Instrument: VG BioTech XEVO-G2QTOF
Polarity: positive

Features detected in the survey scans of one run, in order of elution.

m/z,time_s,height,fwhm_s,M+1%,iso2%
202.179,676,5.6e2,19,-,-
112.086,676,4.3e2,12,-,-
281.244,676,2.4e2,10,-,-
811.523,676,1.4e2,18,-,-
142.097,676,1.7e2,12,-,-
70.064,676,1.4e2,13,-,-
384.354,677,5.1e2,11,-,-
187.123,678,2.6e2,3,-,-
424.295,678,2.2e2,5,-,-
184.987,678,1.9e2,8,-,-
233.073,678,1.8e2,10,-,-
525.224,679,5.4e2,12,-,-
599.413,679,3.4e2,7,-,-
254.156,679,3.2e2,5,-,-
423.304,679,2.9e2,6,-,-
149.020,679,2.4e2,7,-,-
241.164,679,2.2e2,8,-,-
425.150,679,2.0e2,9,-,-
281.250,679,1.9e2,12,-,-
212.129,679,1.6e2,11,-,-
283.265,679,1.4e2,8,-,-
525.235,680,4.8e2,9,-,-
226.182,680,4.7e2,8,-,-
399.192,680,2.3e2,6,-,-
182.191,680,2.1e2,5,-,-
565.153,680,2.0e2,15,-,-
587.333,680,1.7e2,11,-,-
479.309,680,1.4e2,6,-,-
295.219,680,1.2e2,8,-,-
124.086,682,4.0e2,8,-,-
112.083,682,3.4e2,8,-,-
367.183,682,3.3e2,9,-,-
207.157,682,2.6e2,10,-,-
233.078,682,2.5e2,17,-,-
241.158,682,2.1e2,8,-,-
295.226,682,1.9e2,6,-,-
170.091,682,1.8e2,15,-,-
527.234,682,1.7e2,11,-,-
279.236,682,1.6e2,15,-,-
409.174,682,1.6e2,5,-,-
354.409,682,4.9e2,24,-,-
112.088,682,3.9e2,11,-,-
413.171,682,1.7e2,9,-,-
251.185,683,2.2e2,22,-,-
112.091,683,1.8e2,5,-,-
284.334,683,1.8e2,8,-,-
610.282,684,5.0e2,7,-,-
1254.542,684,3.0e2,5,-,-
621.279,684,2.8e2,6,-,-
693.236,684,2.4e2,4,-,-
277.110,684,2.0e2,8,-,-
100.075,684,1.5e2,13,-,-
605.281,684,1.4e2,5,-,-
363.145,684,1.4e2,11,-,-
158.118,686,4.2e2,36,-,-
132.137,686,1.3e2,10,-,-
631.111,687,2.6e2,10,-,-
200.167,687,2.4e2,9,-,-
129.066,687,1.5e2,20,-,-
140.107,689,1.4e2,7,-,-
502.343,690,4.7e2,7,48,-
284.296,690,4.2e2,5,-,-
254.154,690,3.6e2,15,-,-
143.124,690,2.5e2,5,-,-
231.102,690,2.0e2,23,-,-
71.086,690,1.8e2,3,-,-
501.840,691,4.6e2,13,49,-
236.143,691,2.5e2,7,-,-
1029.691,691,2.5e2,4,-,-
855.596,691,2.2e2,4,-,-
645.236,691,1.9e2,5,-,-
331.152,691,1.4e2,13,-,-
130.123,691,1.4e2,15,-,-
985.693,691,1.2e2,6,-,-
943.611,692,3.1e2,7,-,-
832.633,692,3.0e2,10,57,-
279.097,692,2.4e2,8,-,-
191.960,692,1.9e2,27,-,-
556.343,692,1.4e2,11,-,-
468.276,693,3.6e2,8,55,-
788.604,693,3.2e2,10,33,-
656.521,693,3.2e2,9,-,-
744.573,693,3.2e2,7,-,-
409.159,693,2.1e2,7,-,-
1030.666,693,2.1e2,8,-,-
158.152,693,1.9e2,7,-,-
811.517,693,1.9e2,9,-,-
611.187,693,1.7e2,8,-,-
700.566,694,2.6e2,10,-,-
409.266,694,2.2e2,8,-,-
254.149,694,1.6e2,13,-,-
493.331,694,1.5e2,7,-,-
399.192,694,1.3e2,8,-,-
612.505,695,5.2e2,7,-,-
568.477,695,3.9e2,7,-,-
187.128,695,1.5e2,7,-,-
189.963,695,1.3e2,11,-,-
568.485,697,5.0e2,7,-,-
480.333,697,2.8e2,10,-,-
225.163,697,2.7e2,9,-,-
535.309,697,2.6e2,13,-,-
855.585,697,2.1e2,11,-,-
508.463,697,2.0e2,7,-,-
503.346,697,1.4e2,9,-,-
898.610,698,3.9e2,7,-,-
491.288,698,3.1e2,7,-,-
102.074,698,1.9e2,9,-,-
351.185,698,1.5e2,5,-,-
793.536,698,1.4e2,10,-,-
112.086,699,3.6e2,8,-,-
279.092,699,1.8e2,7,-,-
321.143,699,1.3e2,6,-,-
512.316,700,2.9e2,8,-,-
363.152,700,2.8e2,4,-,-
526.231,700,2.6e2,9,-,-
479.824,700,2.1e2,7,-,-
182.187,700,2.1e2,8,-,-
656.544,700,1.8e2,3,-,-
226.185,700,1.8e2,8,-,-
353.202,700,1.6e2,5,-,-
337.206,700,1.6e2,8,-,-
234.964,701,2.8e2,16,-,-
351.199,701,1.9e2,5,-,-
233.075,701,1.7e2,7,-,-
375.210,701,1.4e2,8,-,-
723.476,701,1.3e2,4,-,-
284.334,701,1.3e2,16,-,-
593.288,701,1.2e2,9,-,-
122.926,701,1.5e2,12,-,-
458.325,701,1.3e2,10,-,-
425.155,702,3.5e2,12,-,-
545.389,702,3.4e2,3,-,-
525.237,702,3.4e2,16,-,-
365.175,702,3.3e2,8,-,-
202.180,702,2.5e2,5,-,-
277.104,702,1.2e2,10,-,-
379.150,702,1.2e2,26,-,-
525.227,703,6.4e2,16,-,-
457.276,703,5.7e2,7,35,-
130.159,703,4.6e2,38,-,-
335.198,703,4.4e2,3,-,-
246.120,703,1.6e2,8,-,-
355.412,703,1.6e2,10,-,-
351.194,703,4.5e2,9,-,-
240.162,703,4.4e2,7,-,-
381.165,703,3.7e2,8,-,-
158.122,703,3.4e2,7,-,-
353.209,703,2.3e2,7,-,-
122.921,703,1.9e2,4,-,-
200.162,703,1.8e2,17,-,-
255.158,703,1.7e2,5,-,-
413.178,703,1.6e2,10,-,-
383.176,703,1.4e2,13,-,-
247.117,703,1.4e2,11,-,-
86.078,703,1.3e2,18,-,-
367.193,705,4.1e2,6,-,-
143.127,705,2.1e2,28,-,-
191.962,706,1.6e2,8,-,-
349.177,707,5.9e2,16,-,-
365.165,707,3.5e2,24,-,-
235.175,707,3.0e2,3,-,-
809.535,707,2.5e2,4,-,-
721.471,707,2.0e2,6,61,-
226.184,707,2.3e2,8,-,-
235.183,707,2.3e2,14,-,-
153.137,708,5.5e2,28,-,-
231.097,708,2.5e2,9,-,-
182.190,708,2.3e2,8,-,-
347.185,708,2.0e2,4,-,-
399.197,708,1.9e2,3,-,-
441.261,708,1.7e2,5,-,-
158.157,708,1.3e2,5,-,-
637.407,708,6.3e2,7,-,-
335.199,708,4.4e2,6,34,-
233.080,708,4.3e2,2,-,-
130.155,708,3.8e2,3,-,-
242.284,708,2.9e2,14,-,-
525.213,709,3.2e2,7,-,-
251.184,709,1.8e2,6,-,-
235.136,709,1.6e2,15,-,-
433.333,709,1.3e2,6,-,-
231.099,710,2.6e2,19,-,-
236.967,710,1.9e2,3,-,-
399.178,710,1.7e2,3,-,-
189.960,710,1.7e2,12,-,-
837.530,710,1.4e2,4,-,-
273.114,710,1.3e2,4,-,-
677.456,710,1.3e2,6,-,-
565.154,710,1.2e2,9,-,-
247.111,710,1.2e2,8,-,-
633.429,710,2.7e2,3,-,-
277.101,710,1.6e2,4,-,-
490.294,710,1.5e2,8,-,-
354.407,711,4.0e2,17,-,-
363.154,711,2.7e2,15,-,-
814.502,711,2.5e2,7,-,-
637.429,711,2.2e2,5,-,-
275.128,711,2.0e2,16,-,-
192.968,711,1.3e2,16,-,-
638.419,711,1.2e2,7,-,-
